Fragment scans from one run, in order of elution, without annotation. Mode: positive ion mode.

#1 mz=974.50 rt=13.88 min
974.503=37, 972.164=36, 972.052=73, 971.943=72, 971.837=56, 971.625=40, 970.637=40, 967.502=34, 967.392=35, 702.339=65, 416.206=100, 366.134=47, 248.124=35, 120.079=39

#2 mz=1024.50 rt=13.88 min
1015.695=75, 1012.387=75, 1009.819=64, 1009.296=62, 1009.112=67, 1008.664=68, 1008.291=76, 1008.174=88, 1007.554=100, 1006.649=76, 1006.419=91, 1000.841=63, 416.218=95, 366.139=63

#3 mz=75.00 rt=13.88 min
72.042=6, 70.066=6, 69.044=16, 66.045=3, 65.042=4, 61.042=7, 61.027=5, 60.052=4, 59.048=100, 58.863=6, 58.029=5, 53.038=7, 53.001=8, 51.021=5

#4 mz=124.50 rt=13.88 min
122.092=14, 121.028=26, 118.085=100, 114.091=16, 107.075=16, 93.060=14, 79.052=20, 77.036=16, 73.064=22, 72.080=19, 65.038=22, 59.072=23, 59.048=45, 58.064=38

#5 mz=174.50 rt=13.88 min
170.093=22, 163.111=12, 160.044=10, 159.156=10, 159.090=14, 158.151=100, 158.093=17, 149.021=22, 135.041=21, 133.064=11, 112.893=10, 102.089=19, 84.957=15, 73.063=16

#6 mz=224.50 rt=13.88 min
211.170=40, 205.160=82, 193.160=61, 175.150=100, 165.058=32, 159.067=32, 149.023=88, 133.102=28, 129.070=28, 109.102=29, 95.086=78, 81.069=39, 67.055=39, 55.055=36

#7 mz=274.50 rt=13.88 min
270.272=2, 266.153=6, 265.176=3, 256.299=4, 251.170=2, 237.149=3, 219.176=3, 205.086=6, 202.055=3, 201.046=21, 150.027=12, 149.024=100, 121.027=5, 57.070=3

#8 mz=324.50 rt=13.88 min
321.282=28, 321.127=44, 320.293=41, 318.277=49, 317.110=26, 315.134=25, 297.115=27, 295.228=51, 277.214=28, 243.149=29, 240.230=100, 217.014=57, 197.928=30, 137.057=40

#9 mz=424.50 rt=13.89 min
417.318=10, 416.308=15, 415.302=25, 415.166=8, 414.302=100, 410.167=6, 409.159=19, 387.183=19, 339.269=20, 321.256=14, 295.105=6, 185.121=7, 121.065=8, 105.069=8

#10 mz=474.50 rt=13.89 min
470.268=80, 454.289=55, 446.122=37, 445.124=100, 429.092=42, 427.284=34, 393.087=39, 342.021=37, 341.020=74, 235.098=40, 221.084=61, 217.018=57, 205.086=39, 137.060=47

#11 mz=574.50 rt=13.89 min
568.243=46, 563.323=39, 560.279=66, 559.302=61, 557.240=37, 551.303=43, 471.269=39, 470.261=100, 454.287=39, 415.284=46, 357.281=85, 315.048=48, 285.042=41, 217.016=65

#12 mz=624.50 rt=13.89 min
613.394=20, 612.174=31, 611.182=44, 610.174=69, 607.280=24, 429.158=29, 428.315=35, 427.147=27, 416.310=37, 415.323=22, 383.328=28, 355.067=56, 300.137=23, 299.137=100

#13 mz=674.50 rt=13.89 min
672.215=43, 671.214=100, 665.343=11, 661.323=9, 660.322=13, 658.314=14, 657.380=9, 655.237=12, 652.349=10, 651.345=32, 482.329=23, 467.123=24, 466.114=10, 373.083=9

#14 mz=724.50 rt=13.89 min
722.354=45, 721.331=100, 718.265=55, 717.355=45, 714.359=48, 708.383=60, 707.366=70, 706.395=43, 704.369=41, 704.124=60, 703.335=66, 702.345=41, 701.255=63, 700.423=44

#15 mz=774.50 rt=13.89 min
766.371=47, 765.369=100, 763.883=44, 763.413=44, 762.868=43, 761.394=51, 760.591=51, 759.572=40, 758.559=74, 758.226=60, 184.075=43, 159.093=60, 129.101=46, 120.080=73

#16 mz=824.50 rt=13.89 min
817.439=51, 816.393=48, 812.424=51, 810.395=46, 809.681=42, 809.396=58, 809.156=47, 808.393=58, 807.478=52, 803.288=57, 159.089=85, 129.100=58, 120.078=100, 86.095=52

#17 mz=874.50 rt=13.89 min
870.420=56, 863.731=62, 859.096=56, 856.897=65, 856.772=68, 855.459=89, 854.431=100, 853.428=70, 821.448=75, 416.214=73, 159.091=95, 129.100=60, 120.079=95, 86.096=64

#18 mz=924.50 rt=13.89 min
918.313=43, 914.503=45, 913.399=54, 911.495=45, 910.794=100, 910.584=51, 909.507=47, 909.406=57, 906.957=46, 881.874=47, 874.237=45, 863.983=57, 159.094=54, 120.080=44

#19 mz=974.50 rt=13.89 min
972.954=53, 972.504=43, 972.168=78, 972.075=67, 971.945=39, 971.859=63, 971.718=44, 971.363=45, 970.597=64, 962.483=36, 702.341=46, 417.216=34, 416.206=100, 248.124=41

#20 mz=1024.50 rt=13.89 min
1013.037=55, 1012.098=41, 1010.991=52, 1009.830=62, 1009.681=53, 1008.155=100, 1007.984=73, 1006.850=63, 1006.703=41, 1006.625=57, 1005.971=44, 1005.178=41, 657.237=43, 416.214=53

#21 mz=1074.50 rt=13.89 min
1071.522=41, 1070.266=41, 1069.712=34, 1069.575=39, 1066.930=35, 1059.767=32, 1056.574=47, 1056.236=38, 702.341=40, 657.228=40, 416.211=100, 366.142=45

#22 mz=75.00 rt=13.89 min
72.079=4, 70.065=4, 69.043=6, 61.032=9, 60.082=3, 60.046=4, 59.047=100, 57.987=2, 55.052=4, 53.002=8, 51.020=3

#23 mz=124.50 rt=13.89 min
122.092=21, 121.099=17, 121.027=18, 120.084=20, 118.086=100, 114.091=20, 109.062=27, 91.055=20, 73.064=28, 72.081=32, 65.039=56, 59.072=18, 59.049=67, 58.066=71

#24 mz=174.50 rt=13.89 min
171.149=9, 169.094=11, 163.041=9, 162.109=11, 159.154=11, 158.154=100, 158.094=8, 156.086=9, 149.022=24, 135.044=10, 133.069=10, 132.083=8, 105.069=7, 102.091=12

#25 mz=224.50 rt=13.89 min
220.180=31, 217.105=28, 211.171=56, 205.160=92, 193.158=57, 175.148=100, 149.024=85, 133.103=30, 109.101=45, 95.086=78, 91.055=27, 81.070=50, 67.055=40, 55.054=28

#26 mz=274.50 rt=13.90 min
270.283=4, 266.155=4, 256.297=4, 255.104=4, 251.194=3, 237.140=4, 205.085=5, 201.045=21, 173.052=3, 150.025=8, 149.023=100, 129.069=3, 121.028=4, 57.070=3

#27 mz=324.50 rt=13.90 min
320.289=78, 318.281=59, 315.138=45, 313.233=37, 302.138=44, 295.222=51, 245.184=43, 240.232=100, 217.015=85, 169.099=47, 151.108=45, 137.059=70, 112.895=61, 69.071=45

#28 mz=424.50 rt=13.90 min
417.319=6, 416.314=17, 415.302=35, 415.167=8, 414.301=100, 409.167=28, 388.180=7, 387.183=18, 340.273=7, 339.267=18, 322.267=7, 321.261=13, 121.067=8, 105.071=10

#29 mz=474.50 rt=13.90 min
471.274=36, 470.270=59, 454.294=45, 446.120=39, 445.123=65, 429.095=44, 369.126=33, 342.022=33, 341.022=100, 221.084=48, 217.018=41, 205.088=32, 147.065=32, 137.061=39

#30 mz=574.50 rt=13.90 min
571.272=58, 564.320=54, 559.299=64, 557.268=53, 554.321=38, 552.341=54, 471.268=39, 470.262=100, 454.296=45, 357.276=89, 315.051=71, 285.043=42, 217.014=98, 184.072=41

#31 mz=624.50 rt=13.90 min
612.176=38, 611.184=35, 610.181=98, 607.288=33, 606.191=20, 429.158=39, 428.310=43, 427.151=25, 416.317=31, 401.334=20, 383.329=25, 355.070=52, 300.141=28, 299.139=100

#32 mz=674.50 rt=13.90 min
672.214=51, 671.215=100, 665.334=10, 660.317=11, 659.350=11, 658.360=16, 655.239=14, 652.352=12, 651.341=33, 520.283=10, 482.329=25, 467.119=20, 466.114=14, 373.084=10

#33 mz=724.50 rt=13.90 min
722.350=55, 721.332=100, 719.373=75, 718.391=42, 718.294=46, 715.382=39, 715.284=64, 709.375=50, 705.345=39, 704.353=51, 703.320=91, 703.190=58, 702.369=91, 701.364=62

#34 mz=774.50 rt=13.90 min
772.450=56, 771.418=58, 765.384=100, 764.220=64, 763.405=56, 761.877=59, 759.556=58, 759.403=56, 759.258=64, 758.555=100, 758.220=100, 733.443=58, 129.103=79, 120.079=84

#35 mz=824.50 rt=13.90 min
822.435=45, 818.424=42, 815.450=42, 811.489=47, 810.378=47, 809.370=100, 807.971=49, 807.816=52, 802.716=63, 763.417=61, 159.091=74, 129.101=72, 120.080=97, 86.096=54

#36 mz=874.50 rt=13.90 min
871.460=54, 869.351=53, 864.230=73, 863.965=51, 859.142=60, 855.572=100, 855.165=74, 853.455=52, 853.102=51, 845.972=52, 797.432=53, 416.215=52, 159.091=52, 120.079=84

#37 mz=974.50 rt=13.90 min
974.493=41, 972.960=53, 972.678=42, 972.318=34, 972.160=37, 972.076=45, 971.938=55, 971.484=41, 967.611=39, 966.557=34, 957.391=33, 945.873=32, 702.341=41, 416.214=100

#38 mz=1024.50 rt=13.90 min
1019.837=58, 1015.451=56, 1013.079=62, 1011.263=74, 1011.032=75, 1009.881=54, 1009.653=74, 1008.963=56, 1008.627=54, 1008.149=58, 1007.459=56, 1007.081=66, 1006.697=100, 1005.318=56

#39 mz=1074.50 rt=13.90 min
1070.880=39, 1070.252=38, 1069.909=61, 1069.591=53, 1066.586=50, 1065.593=35, 1054.649=36, 1052.578=37, 1051.963=36, 1051.169=36, 1051.019=38, 1050.727=38, 657.240=57, 416.214=100

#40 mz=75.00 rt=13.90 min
72.082=2, 72.046=2, 70.066=13, 69.046=9, 68.050=3, 65.040=7, 61.035=15, 60.082=5, 59.049=100, 56.048=4, 55.054=7, 53.040=6, 53.002=8, 51.026=3

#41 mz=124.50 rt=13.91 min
118.087=100, 107.076=16, 106.067=16, 93.063=21, 91.054=19, 81.073=15, 79.052=19, 77.040=25, 73.066=25, 72.081=41, 65.039=44, 59.073=19, 59.049=46, 58.065=98

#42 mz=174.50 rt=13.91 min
165.083=8, 163.119=12, 158.154=100, 157.099=10, 152.075=9, 149.024=22, 135.102=14, 135.047=14, 107.050=13, 105.072=9, 93.070=8, 91.055=9, 83.087=8, 77.039=8

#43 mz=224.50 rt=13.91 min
220.180=67, 217.099=36, 211.172=54, 205.159=77, 193.158=54, 175.148=100, 149.023=94, 109.099=34, 95.085=92, 93.069=33, 91.054=29, 81.069=45, 67.054=38, 55.054=35

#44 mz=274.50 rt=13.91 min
270.275=3, 268.196=2, 266.153=3, 256.301=3, 250.177=3, 237.144=2, 205.081=5, 202.050=2, 201.045=12, 150.025=10, 149.022=100, 133.093=2, 121.028=2, 57.069=2

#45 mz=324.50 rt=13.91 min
320.296=47, 318.287=43, 317.224=40, 317.112=38, 315.132=75, 283.185=41, 279.089=39, 277.214=51, 240.232=100, 217.017=81, 199.166=75, 137.059=53, 133.082=67, 112.895=67

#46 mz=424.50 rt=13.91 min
419.199=8, 416.310=19, 415.307=37, 415.167=13, 414.303=100, 411.175=8, 409.168=25, 407.192=8, 387.179=15, 340.271=7, 339.269=19, 321.265=8, 185.120=7, 105.070=10

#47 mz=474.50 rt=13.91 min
470.264=96, 454.291=83, 453.217=44, 445.114=98, 429.089=60, 427.286=59, 393.086=64, 342.018=42, 341.017=100, 315.055=46, 235.096=58, 221.083=77, 217.017=88, 137.059=51

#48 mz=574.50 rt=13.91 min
568.246=43, 565.301=55, 559.290=58, 553.343=42, 552.349=58, 472.130=43, 471.271=51, 470.261=100, 455.107=42, 357.274=84, 315.054=87, 285.045=39, 235.097=46, 217.016=98

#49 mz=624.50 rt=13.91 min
612.187=34, 611.339=21, 611.185=41, 610.181=80, 607.288=42, 606.190=38, 429.165=44, 428.322=30, 427.152=36, 416.320=28, 383.329=23, 355.068=38, 300.142=25, 299.139=100

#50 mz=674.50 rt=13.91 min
672.214=42, 671.216=100, 666.356=9, 665.341=12, 661.338=10, 660.310=18, 658.337=16, 655.236=10, 652.363=14, 651.353=27, 483.325=11, 482.324=24, 467.118=18, 466.116=9

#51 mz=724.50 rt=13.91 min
722.339=46, 721.344=100, 719.286=58, 715.369=72, 715.280=66, 714.346=49, 709.374=52, 707.356=88, 706.346=46, 703.352=61, 702.337=77, 701.365=68, 700.393=48, 159.090=49

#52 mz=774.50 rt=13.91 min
765.468=53, 765.359=92, 763.412=58, 762.433=55, 761.223=80, 760.610=62, 760.227=66, 759.404=61, 759.219=51, 758.560=100, 758.205=78, 750.770=57, 159.090=51, 120.079=78

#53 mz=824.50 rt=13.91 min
819.316=41, 818.438=39, 815.480=50, 811.378=100, 810.406=88, 809.401=83, 806.839=50, 806.415=47, 796.385=41, 784.428=47, 159.091=84, 129.101=68, 120.080=87, 86.095=63

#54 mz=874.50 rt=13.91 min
869.847=67, 869.249=69, 866.672=62, 865.468=70, 855.492=68, 855.390=82, 854.375=74, 854.247=59, 853.434=86, 702.345=62, 416.215=100, 159.094=70, 129.104=62, 120.082=97

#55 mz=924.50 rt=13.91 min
918.449=47, 913.330=71, 912.991=45, 912.484=43, 912.274=56, 911.926=44, 910.630=100, 909.468=72, 908.116=52, 905.465=44, 763.410=43, 416.214=44, 366.142=46, 120.081=54

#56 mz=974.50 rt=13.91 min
972.814=40, 972.491=40, 972.187=37, 972.064=45, 971.960=53, 971.852=48, 971.527=45, 970.934=47, 970.734=40, 970.613=37, 967.401=44, 955.523=41, 416.217=100, 366.141=39

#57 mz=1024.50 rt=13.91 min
1016.777=79, 1016.015=62, 1015.465=79, 1010.456=63, 1010.092=62, 1009.848=58, 1008.601=61, 1008.240=100, 1008.074=77, 1007.198=79, 1006.737=72, 1005.372=64, 1005.047=59, 995.235=60

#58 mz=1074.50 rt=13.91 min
1070.258=42, 1066.470=32, 1064.634=32, 1062.205=34, 1060.650=32, 1051.123=30, 1044.586=31, 657.238=48, 416.214=100, 366.138=47

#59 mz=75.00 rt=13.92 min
72.083=2, 71.072=3, 70.067=5, 69.044=12, 63.998=3, 61.041=4, 61.031=5, 60.052=6, 59.050=100, 53.002=10, 51.024=2

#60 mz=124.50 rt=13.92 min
121.106=23, 121.031=28, 118.086=100, 109.011=23, 107.065=19, 93.058=14, 93.033=15, 91.056=23, 77.039=15, 65.039=34, 59.072=21, 59.049=28, 58.066=61, 55.054=14

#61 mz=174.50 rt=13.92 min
165.076=11, 163.036=14, 162.117=8, 159.080=14, 158.153=100, 158.094=10, 151.119=10, 149.025=25, 135.043=21, 133.064=8, 115.050=10, 107.081=9, 102.089=17, 57.068=15

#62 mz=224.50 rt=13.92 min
220.179=44, 217.105=36, 211.168=30, 205.156=100, 193.159=59, 175.147=83, 165.055=27, 159.062=30, 149.022=67, 119.083=27, 109.099=32, 95.084=64, 81.068=41, 67.053=32

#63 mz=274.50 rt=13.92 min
271.194=3, 270.276=3, 266.151=5, 256.294=6, 255.184=2, 239.141=3, 237.146=2, 205.086=7, 201.048=19, 183.116=2, 150.027=12, 149.024=100, 121.028=3, 57.069=3

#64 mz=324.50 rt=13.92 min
321.127=42, 317.114=42, 305.181=33, 305.106=35, 289.178=32, 283.194=40, 240.230=100, 239.186=35, 217.014=56, 201.051=39, 199.167=38, 137.061=78, 133.100=31, 112.896=55

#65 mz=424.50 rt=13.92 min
416.317=26, 415.306=32, 415.162=9, 414.301=100, 410.174=8, 409.166=34, 388.194=8, 387.177=25, 339.271=18, 321.259=9, 221.084=6, 185.118=11, 121.064=11, 105.070=10

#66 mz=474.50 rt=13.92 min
471.269=43, 470.266=100, 466.326=40, 454.290=68, 453.226=35, 445.289=39, 445.117=98, 430.085=42, 429.086=79, 341.018=88, 221.083=67, 217.014=36, 147.063=39, 137.059=37

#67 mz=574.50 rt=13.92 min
569.268=42, 568.252=55, 567.290=53, 565.310=58, 563.304=46, 562.282=52, 559.278=43, 557.273=60, 552.347=82, 551.320=46, 470.277=100, 315.062=47, 235.099=39, 217.019=81

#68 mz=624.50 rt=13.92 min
612.179=40, 611.181=64, 610.185=89, 609.307=22, 607.284=31, 606.185=27, 429.164=41, 428.313=25, 427.150=27, 415.322=23, 383.328=31, 355.072=62, 299.142=100, 221.083=22

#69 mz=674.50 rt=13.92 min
672.214=39, 671.208=100, 666.343=8, 665.334=13, 660.312=16, 658.367=9, 657.242=14, 653.351=9, 652.350=17, 651.345=33, 482.323=27, 467.118=19, 466.118=13, 429.088=9

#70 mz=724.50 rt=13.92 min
722.353=46, 721.355=100, 719.328=68, 718.287=54, 717.364=74, 714.328=40, 708.863=34, 707.450=60, 707.342=37, 706.382=57, 703.325=67, 703.192=71, 701.397=56, 701.285=36

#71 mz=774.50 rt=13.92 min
765.371=100, 764.251=44, 763.399=89, 762.902=49, 760.247=40, 759.580=41, 758.574=74, 758.422=46, 758.225=62, 184.073=45, 159.090=47, 136.076=41, 129.105=51, 120.080=78

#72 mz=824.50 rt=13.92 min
819.424=64, 818.452=47, 815.438=100, 810.394=61, 809.400=81, 804.494=50, 763.398=63, 762.906=47, 645.330=66, 416.220=52, 159.092=64, 129.101=64, 120.080=86, 86.095=74

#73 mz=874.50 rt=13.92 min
869.324=56, 856.910=76, 854.416=100, 853.409=62, 853.183=66, 852.943=64, 830.453=51, 702.354=58, 416.214=67, 159.093=68, 136.078=51, 129.103=52, 120.082=98, 86.097=65

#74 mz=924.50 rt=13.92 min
922.017=70, 918.467=64, 915.917=73, 913.195=85, 912.222=87, 912.044=66, 910.656=67, 910.574=75, 909.282=100, 908.251=97, 907.899=79, 902.455=65, 848.411=63, 120.081=67

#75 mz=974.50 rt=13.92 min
972.936=35, 972.274=40, 972.168=40, 972.067=58, 971.946=61, 970.492=35, 969.518=42, 967.293=38, 957.482=38, 955.458=39, 945.454=36, 702.331=44, 416.215=100, 366.141=38

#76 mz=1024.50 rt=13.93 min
1016.579=57, 1013.841=57, 1012.495=62, 1010.990=59, 1010.144=66, 1009.761=100, 1009.537=67, 1008.200=67, 1008.101=56, 1007.402=57, 1006.805=58, 1006.713=66, 657.240=65, 416.215=68

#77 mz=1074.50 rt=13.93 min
1070.245=33, 1069.921=31, 1065.595=30, 1064.893=40, 1063.687=30, 1056.094=30, 1055.496=34, 1053.578=31, 702.346=48, 657.236=44, 416.212=100, 366.137=37

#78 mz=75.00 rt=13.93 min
72.081=8, 70.066=9, 69.045=17, 68.051=4, 61.032=7, 60.080=7, 60.050=8, 59.048=100, 56.050=8, 55.053=5, 53.041=7, 53.001=10

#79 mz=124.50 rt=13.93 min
121.023=25, 119.093=11, 118.087=100, 115.055=17, 114.093=20, 109.010=11, 108.079=13, 77.040=12, 70.066=12, 65.038=27, 59.072=20, 59.050=45, 58.065=66, 51.023=14

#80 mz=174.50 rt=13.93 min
170.096=9, 163.040=11, 159.156=14, 158.153=100, 158.092=11, 156.088=6, 149.023=31, 136.045=7, 135.097=7, 135.044=14, 133.065=8, 102.090=14, 93.061=8, 57.068=6

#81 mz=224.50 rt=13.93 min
217.105=33, 211.172=30, 205.159=71, 193.158=59, 175.147=73, 165.058=30, 159.067=45, 149.024=100, 133.102=29, 109.101=44, 95.086=76, 81.068=37, 67.053=33, 55.053=32

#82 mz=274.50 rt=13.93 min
270.277=3, 266.156=5, 263.167=2, 256.302=2, 237.148=2, 205.088=6, 201.047=13, 150.027=12, 149.025=100, 121.101=3, 121.030=4, 57.070=3

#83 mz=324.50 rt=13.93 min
320.301=42, 319.141=67, 318.282=68, 317.114=73, 305.109=70, 300.230=42, 295.230=44, 283.183=67, 241.236=60, 240.233=100, 217.019=62, 203.001=43, 137.061=98, 112.897=54

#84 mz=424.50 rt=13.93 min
416.318=26, 415.300=36, 415.174=10, 414.300=100, 409.231=14, 409.156=42, 388.181=11, 387.179=28, 339.268=13, 321.258=14, 293.165=9, 147.065=9, 121.065=13, 105.068=15

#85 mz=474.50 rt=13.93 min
470.264=74, 466.331=38, 454.297=63, 447.124=33, 445.125=70, 429.087=76, 369.124=34, 343.016=43, 341.020=100, 295.105=37, 221.085=57, 217.016=48, 147.067=51, 137.061=43

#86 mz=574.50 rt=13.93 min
570.268=33, 569.282=35, 567.279=33, 565.301=33, 557.280=46, 554.325=46, 552.354=58, 470.268=100, 455.103=45, 454.294=32, 357.287=58, 315.055=78, 235.096=56, 217.017=90

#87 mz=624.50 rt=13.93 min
620.341=19, 612.176=43, 611.181=33, 610.183=69, 607.291=30, 607.192=18, 606.191=30, 429.166=32, 428.313=27, 427.146=21, 383.332=21, 355.069=55, 300.141=30, 299.137=100

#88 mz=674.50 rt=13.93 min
672.208=30, 671.208=100, 665.327=11, 660.321=16, 658.350=13, 657.242=12, 656.361=17, 655.236=14, 651.357=26, 483.317=13, 482.322=31, 480.304=11, 467.115=22, 466.108=15

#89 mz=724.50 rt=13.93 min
721.339=100, 718.286=40, 715.323=60, 712.346=51, 711.118=48, 709.366=54, 707.339=81, 705.226=38, 704.326=45, 703.190=99, 702.307=32, 701.391=43, 700.422=33, 120.080=34

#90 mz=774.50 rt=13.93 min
771.447=42, 766.392=48, 765.369=100, 764.424=50, 763.363=79, 762.920=43, 760.559=77, 760.216=71, 759.585=64, 759.235=48, 758.577=61, 758.232=63, 184.075=52, 129.103=64

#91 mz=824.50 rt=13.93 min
817.426=67, 815.426=87, 809.402=51, 808.496=46, 808.366=44, 806.723=45, 803.310=58, 763.384=59, 684.351=48, 416.213=54, 159.092=88, 129.103=64, 120.080=100, 86.096=50

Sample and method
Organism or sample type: Homo sapiens
Mass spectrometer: TripleTOF 5600+
Material: serum
Method: SWATH positive mode
Clinical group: NASH without carcinoma
Project: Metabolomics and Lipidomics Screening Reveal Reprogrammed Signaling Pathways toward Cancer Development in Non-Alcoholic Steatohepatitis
